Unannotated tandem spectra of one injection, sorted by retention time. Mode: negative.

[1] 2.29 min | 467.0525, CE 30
mz 207.052 intensity 100

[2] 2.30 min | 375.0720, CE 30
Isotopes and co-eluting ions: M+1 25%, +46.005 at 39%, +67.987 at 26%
mz 177.019 intensity 100

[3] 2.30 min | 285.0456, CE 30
mz 108.021 intensity 25
mz 109.030 intensity 27
mz 119.051 intensity 100
mz 120.995 intensity 38

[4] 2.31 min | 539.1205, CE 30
mz 281.070 intensity 30
mz 383.101 intensity 100
mz 482.082 intensity 13

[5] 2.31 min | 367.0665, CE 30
mz 137.025 intensity 100

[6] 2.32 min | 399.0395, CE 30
mz 135.046 intensity 100
mz 142.463 intensity 44
mz 170.906 intensity 48

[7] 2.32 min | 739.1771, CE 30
mz 207.052 intensity 100

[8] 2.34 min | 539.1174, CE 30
mz 341.088 intensity 38
mz 383.098 intensity 100

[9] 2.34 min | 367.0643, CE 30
mz 137.025 intensity 100

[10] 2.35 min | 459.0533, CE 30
mz 201.016 intensity 100
mz 391.064 intensity 100

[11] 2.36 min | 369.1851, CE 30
mz 127.040 intensity 5
mz 129.019 intensity 5
mz 135.045 intensity 2
mz 207.051 intensity 100
mz 207.142 intensity 2

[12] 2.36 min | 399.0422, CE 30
mz 153.019 intensity 100
mz 237.060 intensity 49

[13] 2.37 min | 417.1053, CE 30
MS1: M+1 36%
mz 152.012 intensity 100
mz 417.103 intensity 72

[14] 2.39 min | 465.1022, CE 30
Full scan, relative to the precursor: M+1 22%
mz 125.022 intensity 54
mz 181.011 intensity 31
mz 275.058 intensity 26
mz 285.042 intensity 100

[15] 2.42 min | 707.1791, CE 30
mz 143.297 intensity 13
mz 191.054 intensity 47
mz 191.603 intensity 36
mz 391.579 intensity 15
mz 707.184 intensity 100

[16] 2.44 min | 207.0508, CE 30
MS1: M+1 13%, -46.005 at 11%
mz 109.029 intensity 100

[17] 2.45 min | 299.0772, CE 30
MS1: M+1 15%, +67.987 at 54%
mz 137.024 intensity 100

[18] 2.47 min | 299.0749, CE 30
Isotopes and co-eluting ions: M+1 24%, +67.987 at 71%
mz 137.024 intensity 100

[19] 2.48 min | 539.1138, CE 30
mz 161.024 intensity 40
mz 251.056 intensity 35
mz 383.099 intensity 100

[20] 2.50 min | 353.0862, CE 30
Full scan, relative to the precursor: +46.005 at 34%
mz 134.036 intensity 53
mz 135.046 intensity 42
mz 191.056 intensity 100

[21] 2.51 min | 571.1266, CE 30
mz 170.823 intensity 35
mz 246.586 intensity 34
mz 251.055 intensity 100
mz 341.089 intensity 44

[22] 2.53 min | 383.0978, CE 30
mz 161.025 intensity 100

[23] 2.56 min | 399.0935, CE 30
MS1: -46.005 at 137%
mz 153.019 intensity 100

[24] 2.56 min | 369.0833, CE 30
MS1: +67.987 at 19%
mz 207.051 intensity 100

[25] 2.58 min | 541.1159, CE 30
mz 145.153 intensity 13
mz 161.023 intensity 36
mz 179.036 intensity 16
mz 383.099 intensity 100

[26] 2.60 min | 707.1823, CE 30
mz 172.052 intensity 43
mz 191.056 intensity 88
mz 222.004 intensity 34
mz 707.190 intensity 100

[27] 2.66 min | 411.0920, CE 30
mz 203.031 intensity 100

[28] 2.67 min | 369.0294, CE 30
mz 137.026 intensity 18
mz 207.051 intensity 100

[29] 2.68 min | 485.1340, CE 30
mz 150.725 intensity 100

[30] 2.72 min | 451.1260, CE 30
mz 289.072 intensity 100

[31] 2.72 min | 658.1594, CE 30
mz 192.998 intensity 73
mz 385.060 intensity 100

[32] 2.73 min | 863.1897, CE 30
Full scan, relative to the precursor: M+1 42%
mz 411.073 intensity 100
mz 451.108 intensity 43

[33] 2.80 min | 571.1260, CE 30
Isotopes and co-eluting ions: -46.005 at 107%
mz 251.058 intensity 67
mz 383.097 intensity 100
mz 405.082 intensity 62

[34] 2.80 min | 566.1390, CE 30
mz 383.098 intensity 100

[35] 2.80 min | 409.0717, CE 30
mz 135.048 intensity 24
mz 164.931 intensity 17
mz 201.016 intensity 100

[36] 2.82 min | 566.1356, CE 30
mz 139.966 intensity 10
mz 281.065 intensity 44
mz 383.100 intensity 100

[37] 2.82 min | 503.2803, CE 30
mz 131.982 intensity 2
mz 135.045 intensity 9
mz 161.024 intensity 92
mz 177.056 intensity 4
mz 179.035 intensity 32
mz 221.046 intensity 10
mz 251.056 intensity 20
mz 281.067 intensity 18
mz 341.086 intensity 3
mz 383.099 intensity 100
mz 383.245 intensity 3

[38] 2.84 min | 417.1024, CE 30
mz 152.011 intensity 100
mz 417.108 intensity 52

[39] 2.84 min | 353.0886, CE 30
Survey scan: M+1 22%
mz 191.055 intensity 100

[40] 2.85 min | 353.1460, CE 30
mz 135.044 intensity 22
mz 173.046 intensity 15
mz 191.056 intensity 100

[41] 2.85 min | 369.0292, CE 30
mz 207.051 intensity 100

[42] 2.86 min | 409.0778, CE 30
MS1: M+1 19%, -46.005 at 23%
mz 135.043 intensity 18
mz 157.025 intensity 21
mz 179.034 intensity 17
mz 201.016 intensity 100

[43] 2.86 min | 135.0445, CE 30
mz 135.045 intensity 100

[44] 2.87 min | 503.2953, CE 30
mz 133.028 intensity 6
mz 135.046 intensity 6
mz 161.024 intensity 100
mz 177.056 intensity 4
mz 179.035 intensity 26
mz 221.046 intensity 9
mz 251.056 intensity 11
mz 281.067 intensity 22
mz 323.076 intensity 4
mz 341.085 intensity 2
mz 383.099 intensity 72

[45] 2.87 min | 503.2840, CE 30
mz 133.031 intensity 3
mz 135.044 intensity 8
mz 161.024 intensity 98
mz 161.110 intensity 2
mz 177.058 intensity 2
mz 179.035 intensity 29
mz 203.035 intensity 2
mz 221.046 intensity 14
mz 251.056 intensity 14
mz 281.067 intensity 28
mz 323.078 intensity 4
mz 341.088 intensity 5
mz 383.099 intensity 100
mz 383.213 intensity 4

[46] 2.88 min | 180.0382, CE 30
mz 135.040 intensity 100
mz 136.047 intensity 56

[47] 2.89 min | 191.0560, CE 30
mz 169.076 intensity 100

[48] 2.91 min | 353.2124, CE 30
mz 127.040 intensity 3
mz 135.045 intensity 8
mz 161.024 intensity 3
mz 173.045 intensity 5
mz 179.035 intensity 3
mz 191.056 intensity 100
mz 191.136 intensity 3
mz 191.150 intensity 2

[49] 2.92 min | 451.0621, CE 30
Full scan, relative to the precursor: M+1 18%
mz 161.025 intensity 32
mz 191.056 intensity 100
mz 335.473 intensity 14

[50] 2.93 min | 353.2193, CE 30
mz 111.045 intensity 2
mz 127.039 intensity 3
mz 135.045 intensity 8
mz 173.045 intensity 5
mz 179.035 intensity 3
mz 191.056 intensity 100
mz 191.140 intensity 3

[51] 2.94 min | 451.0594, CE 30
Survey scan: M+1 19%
mz 127.039 intensity 9
mz 191.056 intensity 100

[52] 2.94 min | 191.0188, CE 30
mz 108.020 intensity 75
mz 109.029 intensity 100

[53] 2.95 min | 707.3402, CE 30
mz 173.046 intensity 10
mz 179.034 intensity 8
mz 191.056 intensity 100
mz 191.137 intensity 2
mz 191.149 intensity 2
mz 353.088 intensity 33

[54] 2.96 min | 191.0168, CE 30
mz 108.022 intensity 81
mz 109.029 intensity 100
mz 127.041 intensity 55

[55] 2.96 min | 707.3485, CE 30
mz 173.045 intensity 11
mz 179.035 intensity 10
mz 191.056 intensity 100
mz 191.143 intensity 5
mz 353.088 intensity 38

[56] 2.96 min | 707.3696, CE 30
mz 173.045 intensity 11
mz 179.034 intensity 8
mz 191.056 intensity 100
mz 191.136 intensity 2
mz 191.150 intensity 2
mz 353.088 intensity 37

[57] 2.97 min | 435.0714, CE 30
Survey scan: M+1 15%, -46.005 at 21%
mz 191.056 intensity 100

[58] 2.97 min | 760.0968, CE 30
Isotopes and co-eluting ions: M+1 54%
mz 407.010 intensity 63
mz 408.017 intensity 53
mz 553.067 intensity 71
mz 598.063 intensity 100
mz 760.094 intensity 60

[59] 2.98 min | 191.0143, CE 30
mz 109.029 intensity 100
mz 111.044 intensity 45
mz 127.039 intensity 50

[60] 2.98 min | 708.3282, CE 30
mz 135.045 intensity 3
mz 173.045 intensity 15
mz 174.049 intensity 4
mz 179.035 intensity 8
mz 180.038 intensity 4
mz 191.056 intensity 100
mz 191.131 intensity 2
mz 192.060 intensity 26
mz 353.088 intensity 26
mz 354.091 intensity 24

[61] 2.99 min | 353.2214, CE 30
mz 127.039 intensity 3
mz 135.045 intensity 11
mz 161.024 intensity 2
mz 173.045 intensity 6
mz 179.035 intensity 3
mz 191.056 intensity 100
mz 191.152 intensity 2

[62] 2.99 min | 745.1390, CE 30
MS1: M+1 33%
mz 191.057 intensity 17
mz 353.089 intensity 12
mz 391.044 intensity 100
mz 495.850 intensity 6

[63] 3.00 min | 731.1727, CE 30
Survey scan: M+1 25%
mz 191.057 intensity 7
mz 375.070 intensity 78
mz 376.072 intensity 75
mz 377.073 intensity 100

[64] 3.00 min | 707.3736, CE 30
mz 173.045 intensity 12
mz 179.034 intensity 10
mz 191.056 intensity 100
mz 191.138 intensity 2
mz 191.152 intensity 2
mz 353.088 intensity 38

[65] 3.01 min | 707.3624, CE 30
mz 173.045 intensity 14
mz 179.035 intensity 10
mz 191.056 intensity 100
mz 191.140 intensity 3
mz 191.149 intensity 2
mz 353.088 intensity 38

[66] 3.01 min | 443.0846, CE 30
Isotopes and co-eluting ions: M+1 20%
mz 179.036 intensity 15
mz 191.056 intensity 100
mz 375.067 intensity 36

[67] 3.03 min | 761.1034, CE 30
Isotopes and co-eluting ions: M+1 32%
mz 407.008 intensity 100
mz 408.009 intensity 28
mz 473.078 intensity 8

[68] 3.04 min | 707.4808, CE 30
mz 173.045 intensity 14
mz 179.035 intensity 9
mz 191.056 intensity 100
mz 191.140 intensity 3
mz 353.088 intensity 33

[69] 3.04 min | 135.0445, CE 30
mz 134.037 intensity 100

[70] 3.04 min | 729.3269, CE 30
mz 191.055 intensity 3
mz 201.017 intensity 2
mz 375.070 intensity 100
mz 567.134 intensity 2

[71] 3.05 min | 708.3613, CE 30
mz 173.045 intensity 15
mz 174.049 intensity 3
mz 179.035 intensity 8
mz 180.037 intensity 4
mz 191.056 intensity 100
mz 191.144 intensity 4
mz 192.059 intensity 29
mz 353.088 intensity 22
mz 354.092 intensity 18

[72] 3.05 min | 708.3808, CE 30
mz 173.045 intensity 13
mz 174.049 intensity 3
mz 179.035 intensity 7
mz 180.037 intensity 4
mz 191.056 intensity 100
mz 191.137 intensity 3
mz 191.150 intensity 2
mz 192.059 intensity 29
mz 353.088 intensity 24
mz 354.091 intensity 27

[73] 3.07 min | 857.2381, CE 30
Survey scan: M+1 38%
mz 173.046 intensity 6
mz 179.035 intensity 4
mz 191.056 intensity 67
mz 191.141 intensity 2
mz 281.066 intensity 5
mz 323.074 intensity 3
mz 341.088 intensity 36
mz 353.088 intensity 65
mz 383.099 intensity 100
mz 383.199 intensity 2
mz 383.221 intensity 2
mz 425.109 intensity 3
mz 485.129 intensity 9
mz 503.141 intensity 9

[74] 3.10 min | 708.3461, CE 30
mz 173.045 intensity 13
mz 174.048 intensity 2
mz 179.035 intensity 9
mz 180.038 intensity 4
mz 191.056 intensity 100
mz 191.136 intensity 3
mz 191.148 intensity 2
mz 192.060 intensity 28
mz 353.088 intensity 24
mz 354.092 intensity 27

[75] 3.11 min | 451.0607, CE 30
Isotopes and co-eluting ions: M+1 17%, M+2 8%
mz 173.044 intensity 6
mz 191.056 intensity 100
mz 191.135 intensity 2

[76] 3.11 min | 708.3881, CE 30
mz 173.045 intensity 13
mz 174.049 intensity 3
mz 179.035 intensity 9
mz 180.038 intensity 4
mz 191.056 intensity 100
mz 191.152 intensity 2
mz 192.059 intensity 28
mz 353.088 intensity 23
mz 354.092 intensity 22

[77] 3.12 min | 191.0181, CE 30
mz 108.021 intensity 78
mz 109.030 intensity 100
mz 127.039 intensity 67

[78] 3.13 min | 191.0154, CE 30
mz 109.030 intensity 64
mz 127.039 intensity 100

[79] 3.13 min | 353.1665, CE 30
mz 127.040 intensity 3
mz 135.045 intensity 11
mz 161.024 intensity 2
mz 173.045 intensity 6
mz 179.035 intensity 4
mz 191.056 intensity 100

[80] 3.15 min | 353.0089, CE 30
mz 127.040 intensity 3
mz 135.045 intensity 11
mz 173.045 intensity 8
mz 179.035 intensity 4
mz 191.056 intensity 100

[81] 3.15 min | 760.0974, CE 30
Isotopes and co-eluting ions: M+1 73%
mz 275.975 intensity 10
mz 362.009 intensity 16
mz 407.009 intensity 64
mz 408.015 intensity 45
mz 552.056 intensity 12
mz 553.068 intensity 50
mz 598.065 intensity 100
mz 760.093 intensity 84

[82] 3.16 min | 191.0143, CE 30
mz 108.021 intensity 69
mz 127.039 intensity 100

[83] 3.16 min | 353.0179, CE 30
mz 127.040 intensity 4
mz 135.045 intensity 12
mz 161.024 intensity 2
mz 173.045 intensity 7
mz 179.035 intensity 4
mz 191.056 intensity 100

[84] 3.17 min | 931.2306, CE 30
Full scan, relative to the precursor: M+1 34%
mz 287.056 intensity 14
mz 289.071 intensity 27
mz 353.088 intensity 15
mz 407.077 intensity 30
mz 425.088 intensity 71
mz 451.107 intensity 16
mz 577.136 intensity 100

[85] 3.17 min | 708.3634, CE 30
mz 173.045 intensity 14
mz 174.049 intensity 4
mz 179.035 intensity 10
mz 180.038 intensity 3
mz 191.056 intensity 100
mz 191.139 intensity 3
mz 192.059 intensity 28
mz 353.088 intensity 21
mz 354.092 intensity 23

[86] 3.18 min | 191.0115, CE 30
mz 108.023 intensity 65
mz 109.029 intensity 100
mz 111.046 intensity 45
mz 127.039 intensity 65
mz 153.200 intensity 48
mz 173.045 intensity 38

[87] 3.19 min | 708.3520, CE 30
mz 173.045 intensity 16
mz 174.049 intensity 5
mz 179.034 intensity 11
mz 180.038 intensity 5
mz 191.056 intensity 100
mz 191.149 intensity 2
mz 192.059 intensity 30
mz 353.089 intensity 27
mz 354.091 intensity 29

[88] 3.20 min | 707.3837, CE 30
mz 173.045 intensity 17
mz 179.035 intensity 11
mz 191.056 intensity 100
mz 191.155 intensity 2
mz 353.088 intensity 38

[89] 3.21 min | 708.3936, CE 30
mz 173.045 intensity 17
mz 174.049 intensity 7
mz 179.035 intensity 11
mz 180.038 intensity 4
mz 191.056 intensity 100
mz 191.147 intensity 3
mz 192.059 intensity 31
mz 353.088 intensity 25
mz 354.091 intensity 25

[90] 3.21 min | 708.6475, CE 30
mz 135.046 intensity 2
mz 173.045 intensity 16
mz 174.048 intensity 8
mz 175.049 intensity 3
mz 179.035 intensity 16
mz 180.038 intensity 6
mz 191.056 intensity 100
mz 191.152 intensity 3
mz 192.059 intensity 32
mz 193.061 intensity 12
mz 353.088 intensity 30
mz 354.091 intensity 25
mz 355.094 intensity 18

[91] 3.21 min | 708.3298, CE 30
mz 173.045 intensity 19
mz 174.049 intensity 5
mz 179.035 intensity 11
mz 180.038 intensity 4
mz 191.056 intensity 100
mz 191.139 intensity 3
mz 191.149 intensity 3
mz 192.060 intensity 28
mz 353.088 intensity 27
mz 354.092 intensity 28

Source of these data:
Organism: Ipomoea batatas
Instrument: Shimadzu LCMS-9030
Preparation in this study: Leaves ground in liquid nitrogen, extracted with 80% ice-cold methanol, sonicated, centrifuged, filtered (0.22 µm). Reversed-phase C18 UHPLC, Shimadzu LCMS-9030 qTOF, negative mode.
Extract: 80% methanol
Material: leaves
Method: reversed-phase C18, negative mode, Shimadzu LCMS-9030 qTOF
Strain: Bellevue
Title: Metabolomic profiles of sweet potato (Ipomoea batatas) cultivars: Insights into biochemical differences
